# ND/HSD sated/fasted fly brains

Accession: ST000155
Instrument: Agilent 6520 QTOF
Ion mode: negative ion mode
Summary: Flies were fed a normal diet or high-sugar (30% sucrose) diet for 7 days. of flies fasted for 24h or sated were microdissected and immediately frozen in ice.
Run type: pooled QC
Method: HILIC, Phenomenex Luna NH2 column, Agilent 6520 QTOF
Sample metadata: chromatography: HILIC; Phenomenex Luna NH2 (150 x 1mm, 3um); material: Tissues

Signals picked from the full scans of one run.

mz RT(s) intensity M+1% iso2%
176.929 373 8.9e2 - -
209.069 373 7.2e2 - -
507.271 374 1.1e3 - -
423.037 374 1.1e3 - -
120.036 374 7.8e2 - -
740.521 375 2.1e3 46 -
727.546 375 1.2e3 - -
300.259 375 1.1e3 - -
381.083 375 8.4e2 - -
285.095 376 1.7e3 - -
177.040 376 9.8e2 - -
138.938 376 9.3e2 - -
172.015 376 7.7e2 - -
212.073 376 7.6e2 - -
1030.011 378 9.4e2 - -
263.043 378 7.2e2 - -
403.136 379 9.6e2 - -
341.274 379 9.3e2 - -
340.136 379 7.5e2 - -
156.947 380 9.3e2 - -
458.182 380 8.5e2 - -
377.259 380 7.8e2 - -
161.044 381 1.1e3 - -
138.020 381 9.1e2 - -
292.886 382 9.2e2 - -
196.058 383 1.5e3 - -
385.071 383 8.0e2 - -
138.018 384 1.0e3 - -
279.234 385 1.4e3 - -
154.048 386 1.4e3 - -
147.046 387 1.8e3 - -
727.541 387 8.6e2 - -
423.105 388 1.1e3 - -
241.040 388 8.7e2 - -
232.027 389 1.5e3 - -
261.054 389 1.0e3 - -
209.070 389 7.3e2 - -
545.197 391 1.6e3 32 -
738.506 391 1.1e3 - -
147.045 392 1.9e3 - -
